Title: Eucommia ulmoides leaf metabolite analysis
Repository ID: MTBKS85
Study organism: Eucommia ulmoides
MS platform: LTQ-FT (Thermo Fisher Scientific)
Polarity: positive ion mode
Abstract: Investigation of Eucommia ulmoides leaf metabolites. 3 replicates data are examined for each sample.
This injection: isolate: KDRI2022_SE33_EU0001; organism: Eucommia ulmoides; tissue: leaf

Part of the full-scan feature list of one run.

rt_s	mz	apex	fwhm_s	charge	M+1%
303	609.285	1.1e6	8	1	23
303	810.425	4.7e5	13	2	81
307	265.016	1.9e5	4	-	-
307	280.993	1.7e5	6	-	-
312	265.016	1.7e5	9	-	-
312	280.994	1.1e5	8	-	-
337	374.809	1.9e5	8	-	-
341	464.736	1.1e5	6	-	-
341	594.703	1.0e5	8	-	-
341	380.775	9.2e4	6	-	-
344	374.809	3.0e5	6	1	4
347	206.886	9.1e4	8	-	-
348	626.693	4.4e5	9	1	4
348	542.732	3.6e5	11	1	7
348	374.809	3.6e5	6	1	3
348	290.847	3.0e5	19	-	-
348	710.655	2.9e5	9	1	8
348	458.770	2.8e5	11	1	5
348	794.617	2.0e5	9	1	13
348	206.886	1.3e5	20	-	-
348	878.579	1.3e5	9	1	14
348	292.846	1.2e5	12	-	-
348	290.841	1.0e5	9	-	-
348	302.988	9.0e4	8	-	-
352	302.988	1.2e5	7	-	-
359	279.048	1.1e5	7	-	-
361	543.133	9.9e4	14	1	18
363	652.230	1.2e5	11	1	26
365	564.214	1.6e5	10	1	23
365	455.116	1.5e5	10	-	-
365	490.177	8.6e4	14	1	23
367	492.193	1.7e5	12	1	17
369	383.095	8.3e4	14	1	11
373	462.182	2.5e5	10	1	21
375	353.085	3.1e5	10	1	12
375	337.111	2.1e5	7	1	15
375	204.087	8.8e4	10	-	-
376	332.155	1.7e5	6	1	10
376	651.232	1.2e5	8	1	22
377	381.077	9.4e4	16	-	-
380	702.267	2.5e5	8	-	-
383	361.154	9.0e4	18	1	19
386	325.113	4.6e5	4	1	10
386	381.080	4.3e5	11	1	14
388	360.150	6.2e5	19	-	-
388	365.106	5.3e5	16	1	13
388	707.222	2.9e5	21	1	26
388	360.141	1.4e5	19	1	15
388	649.219	1.1e5	12	1	33
388	365.096	9.7e4	14	1	14
388	325.106	9.7e4	14	1	9
388	381.070	9.0e4	16	-	-
388	487.166	9.0e4	11	-	-
388	342.140	8.6e4	8	-	-
389	325.113	4.5e5	11	1	10
389	522.203	1.4e5	18	1	21
389	360.147	8.3e4	19	-	-
391	527.159	1.0e5	13	1	16
393	1044.384	1.1e5	12	1	45
395	325.113	1.9e5	8	-	-
398	385.134	1.8e5	11	-	-
407	346.171	1.2e5	10	1	17
409	351.126	1.5e5	8	1	17
409	376.038	1.0e5	21	1	18
409	693.243	8.1e4	10	1	29
419	485.198	5.1e5	8	1	19
421	261.108	3.0e6	9	1	12
421	521.209	1.9e6	8	1	23
421	261.104	1.0e6	9	1	7
421	261.107	7.7e5	8	1	9
421	261.110	3.8e5	8	-	-
421	559.235	3.3e5	9	1	24
421	867.311	1.6e5	9	1	43
421	262.107	1.2e5	9	1	21
423	543.240	7.5e5	6	1	19
423	583.199	5.3e5	6	1	16
423	512.188	4.8e5	6	1	15
423	557.220	2.6e5	8	1	14
423	599.194	2.5e5	6	1	27
423	637.246	2.5e5	6	1	25
423	587.230	1.4e5	8	-	-
423	543.220	1.1e5	6	-	-
423	520.178	1.1e5	6	-	-
425	499.214	2.2e5	8	1	19
425	603.225	1.1e5	13	1	19
425	526.204	1.0e5	8	-	-
435	611.266	2.2e5	15	1	31
435	261.109	1.2e5	6	-	-
440	373.147	3.5e5	18	1	14
440	368.192	1.6e5	18	1	15
440	723.305	8.8e4	15	1	39
448	376.038	1.3e5	18	1	15
456	376.038	1.0e5	11	-	-
465	376.038	1.1e5	16	1	21
469	615.036	1.1e5	58	1	19
484	261.108	1.2e5	15	-	-
489	261.109	8.8e4	7	-	-
492	376.038	1.1e5	17	1	18
511	376.038	1.1e5	17	1	22
553	376.038	9.3e4	17	-	-
568	376.038	8.7e4	15	-	-
595	376.038	9.6e4	18	-	-
629	376.038	8.4e4	52	-	-
711	376.038	8.0e4	9	-	-
754	376.038	9.3e4	18	1	19
755	512.188	1.7e5	8	1	20
769	399.126	8.7e4	9	1	11
773	376.038	8.7e4	17	-	-
784	408.150	1.4e5	7	1	9
784	413.106	1.3e5	10	1	20
790	368.192	2.3e5	10	1	21
793	373.147	3.8e5	20	1	13
796	701.323	6.2e5	13	1	31
796	723.305	3.3e5	16	1	40
796	718.350	2.3e5	16	1	27
796	351.165	1.4e5	16	1	23
796	701.311	1.3e5	11	1	30
796	701.291	1.1e5	13	1	39
801	595.271	3.2e5	12	1	33
801	376.038	1.1e5	29	1	18
810	489.219	1.2e5	15	-	-
820	593.256	1.4e5	13	1	34
820	371.132	1.0e5	9	-	-
820	810.417	9.0e4	43	2	75
823	378.035	8.5e4	59	-	-
825	364.160	2.2e5	12	1	17
825	621.251	1.2e5	36	1	31
827	295.620	1.1e5	14	-	-
829	245.111	1.3e5	16	1	8
831	245.113	5.5e5	12	1	1
831	489.219	3.4e5	12	1	22
833	245.109	1.9e5	16	1	6
834	591.240	3.5e6	12	1	21
834	245.114	5.5e5	9	1	1
834	591.217	5.0e5	12	1	19
834	295.621	1.8e5	10	-	-
834	613.222	1.7e5	16	1	25
834	295.614	1.1e5	12	-	-
834	937.369	9.6e4	10	1	44
834	295.623	8.5e4	10	2	23
836	364.161	7.3e5	8	-	-
836	712.235	9.1e4	23	2	90
836	885.299	8.8e4	39	2	96
836	919.358	8.7e4	11	1	43
843	715.230	1.3e5	25	1	26
843	369.106	1.1e5	15	-	-
845	364.161	9.2e5	17	-	-
845	715.243	7.4e5	61	1	34
845	710.288	6.9e5	59	1	25
845	715.208	1.5e5	59	1	35
845	710.253	1.4e5	57	1	24
845	710.274	1.1e5	41	1	21
845	603.289	8.1e4	41	-	-
847	369.116	6.0e5	61	1	21
847	311.114	1.3e5	8	1	16
851	364.157	1.1e5	17	1	12
855	311.113	1.4e5	16	-	-
865	364.161	9.9e5	22	1	15
865	364.151	1.8e5	59	1	16
865	370.119	1.1e5	20	1	17
865	369.106	1.1e5	47	1	20
865	376.038	9.8e4	43	-	-
874	311.113	1.4e5	8	1	21
874	329.123	1.3e5	35	1	17
876	693.277	1.1e5	49	1	33
878	693.261	2.1e6	49	1	35
878	675.250	6.3e5	49	1	25
878	657.240	4.6e5	49	1	40
878	693.229	4.2e5	20	1	29
878	477.176	4.0e5	20	1	28
878	693.248	2.6e5	49	1	33
878	639.229	2.6e5	49	1	23
878	459.165	2.4e5	16	-	-
878	621.219	1.9e5	47	1	29
878	370.119	1.1e5	20	-	-
878	675.220	9.0e4	49	1	23
878	473.166	8.2e4	18	1	19
878	346.622	8.0e4	20	2	26
880	346.631	8.4e4	14	2	41
882	311.113	2.1e5	14	1	14
884	364.161	1.0e6	18	1	15
886	715.231	1.1e5	14	1	30
888	712.235	1.1e5	12	2	94
888	885.298	1.0e5	8	2	67
890	300.165	8.4e4	12	-	-
890	378.035	8.1e4	49	-	-
894	759.234	1.6e5	12	1	43
894	754.278	1.1e5	14	1	42
894	737.251	1.0e5	18	1	29
900	413.106	2.6e5	15	1	18
900	408.150	2.3e5	13	1	16
900	781.241	2.3e5	11	1	39
900	373.113	1.9e5	13	1	15
900	798.268	1.8e5	11	1	40
900	803.223	1.6e5	11	1	35
900	745.220	1.5e5	11	1	46
902	300.166	8.7e4	7	1	15
905	305.121	1.8e5	15	-	-
905	300.165	1.5e5	9	1	9
926	376.038	1.1e5	56	1	24
940	399.126	1.3e5	9	1	15
946	394.171	1.4e5	16	1	19
947	399.126	1.8e5	9	1	15
956	325.101	1.7e5	29	1	10
956	679.257	1.5e5	19	1	36
956	675.226	1.4e5	9	1	28
956	627.262	1.3e5	8	1	26
956	376.039	1.3e5	10	-	-
956	811.300	9.8e4	8	1	39
958	643.179	8.7e4	22	1	34
960	302.609	2.2e5	8	-	-
966	627.213	4.5e5	37	-	-
966	305.123	9.5e4	20	-	-
972	1360.512	9.4e4	23	2	130
974	1209.790	3.0e5	18	1	31
974	1210.124	2.8e5	18	3	220
974	605.188	2.0e5	18	-	-
974	1108.752	1.9e5	19	3	254
974	302.604	1.2e5	18	2	23
974	302.606	1.0e5	18	-	-
976	303.119	1.3e7	21	1	16
976	605.221	1.5e6	16	-	-
976	907.344	1.3e6	21	1	35
976	1058.399	8.4e5	23	2	90
976	1209.455	6.3e5	16	2	101
976	907.845	5.8e5	23	2	77
976	302.615	5.8e5	23	-	-
976	302.613	1.8e5	14	-	-
976	1008.048	1.3e5	25	3	185
976	907.790	1.3e5	19	2	101
976	1058.370	1.2e5	10	2	88
976	453.671	1.1e5	14	-	-
976	302.622	9.9e4	12	-	-
976	756.288	9.6e4	25	-	-
976	453.657	9.6e4	12	-	-
978	605.231	1.2e7	25	1	23
978	303.113	3.0e6	18	1	13
978	605.206	2.6e6	25	1	24
978	303.116	2.0e6	25	1	20
978	303.122	1.5e6	16	-	-
978	302.609	7.2e5	10	2	36
978	304.116	6.8e5	16	1	5
978	907.323	3.9e5	18	1	31
978	907.288	2.8e5	19	1	46
978	302.619	2.2e5	23	-	-
978	201.740	1.9e5	12	-	-
978	1210.960	1.6e5	23	-	-
978	201.746	1.4e5	12	-	-
978	1310.159	1.3e5	16	3	191
978	907.824	1.1e5	14	2	109
978	1058.324	1.0e5	19	2	104
978	359.742	1.0e5	12	-	-
978	539.620	8.8e4	12	-	-
986	304.123	8.6e5	8	-	-
986	376.038	1.0e5	19	1	26
986	628.216	8.8e4	39	-	-
990	781.290	2.3e5	8	1	44
990	325.101	1.1e5	10	-	-
992	501.159	8.9e4	10	-	-
996	304.122	8.4e4	11	-	-
1009	867.215	1.9e5	12	1	54
1009	376.038	1.2e5	20	-	-
1029	335.170	1.1e5	12	1	15
1030	376.038	1.2e5	43	-	-
1030	378.035	1.1e5	70	-	-
1032	451.179	1.7e5	12	1	14
1052	383.131	9.7e4	27	1	17
1054	357.152	1.2e5	13	1	27
1058	335.170	2.0e5	11	1	20
1060	357.152	1.8e5	8	1	19
1060	595.145	1.4e5	17	1	40
1067	392.155	5.6e5	9	1	24
1067	581.163	1.3e5	17	2	37
1072	392.145	1.1e5	35	1	21
1075	397.111	7.3e5	22	1	12
1075	392.156	7.2e5	13	1	18
1075	749.268	4.4e5	26	-	-
1075	374.630	1.5e5	26	1	4
1075	397.100	1.1e5	37	1	14
1075	378.035	1.0e5	21	-	-
1075	249.753	9.1e4	18	3	32
1075	249.745	8.8e4	10	-	-
1077	749.250	8.5e6	26	1	28
1077	374.625	6.2e5	23	1	2
1077	771.233	3.2e5	35	1	29
1077	766.278	8.8e4	33	1	35
1080	749.234	9.4e5	15	-	-
1082	249.754	1.0e5	21	-	-
1088	749.215	1.3e6	26	1	46
1088	751.257	6.5e5	26	1	22
1088	375.129	5.0e5	23	1	22
1088	750.241	4.5e5	26	1	23
1088	374.622	3.0e5	23	2	23
1088	374.616	2.6e5	23	2	43
1088	750.275	1.3e5	26	1	27
1088	249.746	1.1e5	13	3	34
1088	537.182	1.0e5	26	-	-
1088	249.749	1.0e5	16	3	24
1090	392.156	5.6e5	15	-	-
1093	376.038	1.3e5	31	1	22
1095	768.225	1.0e5	12	2	67
1098	581.163	1.2e5	14	2	36
1105	319.136	2.9e5	11	1	15
1105	314.181	1.2e5	11	1	14
1109	319.137	2.7e5	7	-	-
1109	376.039	1.3e5	7	-	-
1109	378.035	1.2e5	56	-	-
1109	746.236	9.9e4	23	1	38
1130	774.267	1.2e5	17	1	26
1130	625.211	1.1e5	25	1	24
1130	779.223	8.5e4	24	1	27
1132	406.135	8.6e4	11	-	-
1140	376.038	1.5e5	47	-	-
1140	411.090	1.3e5	15	1	16
1141	399.126	1.4e5	10	1	16
1143	406.135	1.3e5	9	1	19
1143	394.171	1.2e5	8	-	-
1144	235.181	9.2e4	39	-	-
1151	453.139	8.6e4	13	1	21
1157	595.145	8.2e4	15	1	41
1178	376.038	1.4e5	25	-	-
1181	609.281	2.5e5	313	1	43
1181	378.035	1.2e5	104	1	17
1191	465.195	4.7e5	15	1	23
1194	460.239	3.2e5	14	1	23
1198	376.038	1.5e5	23	1	22
1198	235.181	8.7e4	36	1	3
1200	709.198	1.5e5	24	1	37
1202	536.144	3.6e5	15	1	25
1212	726.225	1.3e5	24	1	30
1212	731.180	9.0e4	24	1	29
1217	235.181	8.6e4	22	1	6
1219	376.038	1.4e5	33	1	16
1221	355.102	1.1e5	19	1	15
1234	731.180	5.0e5	27	1	32
1234	726.225	4.7e5	25	1	32
1234	709.198	3.9e5	27	1	34
1234	731.145	1.3e5	25	1	29
1234	726.190	1.1e5	25	1	29
1236	731.167	8.5e4	25	1	37
1250	235.181	8.4e4	40	-	-
1258	411.126	2.8e5	11	1	18
1258	406.171	2.0e5	11	1	22
1258	376.038	1.3e5	17	1	21
1271	376.038	1.4e5	8	1	22
1271	235.181	8.1e4	25	-	-
1273	883.210	2.0e5	16	1	55
1273	810.416	9.2e4	102	2	80
1281	376.038	1.4e5	15	-	-
1286	450.161	2.7e5	18	1	21
1286	455.116	1.7e5	18	1	23
1290	759.199	4.3e5	15	1	46
1290	709.198	1.8e5	40	1	36
1290	759.161	1.0e5	15	1	40
1290	759.185	1.0e5	15	1	46
1292	591.182	1.2e5	20	1	23
1305	376.038	1.4e5	19	-	-
1305	235.181	9.0e4	10	-	-
1313	235.181	8.5e4	57	-	-
1315	579.150	2.0e6	25	1	29
1315	579.128	3.8e5	24	1	27
1315	1174.321	1.9e5	22	1	61
1315	1157.295	1.8e5	21	1	73
1315	376.038	1.4e5	26	1	19
1315	601.132	1.2e5	29	1	30
1315	598.124	1.0e5	21	2	55
1315	289.575	9.6e4	21	-	-
1318	579.141	2.3e5	24	1	28
1322	561.252	8.4e4	11	1	22
1339	348.165	1.6e5	6	-	-
1343	883.210	1.4e5	27	1	49
1343	376.038	1.4e5	34	1	22
1343	1155.278	1.2e5	31	1	60
1343	718.293	8.2e4	13	1	22
1345	661.271	1.7e6	10	1	32
1345	353.121	8.5e5	13	1	16
1345	348.166	7.4e5	13	1	13
1345	683.253	6.7e5	10	1	39
1345	661.242	2.6e5	10	1	30
1345	353.112	1.9e5	13	1	16
1345	683.222	1.4e5	10	1	35
1345	587.294	1.4e5	13	1	22
1345	348.157	1.4e5	13	1	18
1345	515.178	1.0e5	10	2	36
1345	683.241	9.7e4	10	1	46
1345	313.128	9.5e4	13	-	-
1345	330.636	9.0e4	10	-	-
1347	661.260	2.4e5	10	1	20
1347	353.118	1.2e5	13	-	-
1361	845.200	5.7e5	19	1	42
1361	845.152	1.8e5	17	1	39
1361	867.182	1.3e5	17	1	36
1361	846.187	9.6e4	15	1	31
1365	411.199	9.1e4	11	1	21
1368	360.129	1.8e5	13	-	-
1368	365.085	1.0e5	17	1	18
1368	235.181	8.9e4	45	-	-
1376	773.215	2.1e5	13	1	51
1378	778.278	2.7e5	13	1	43
1378	783.233	1.8e5	13	1	37
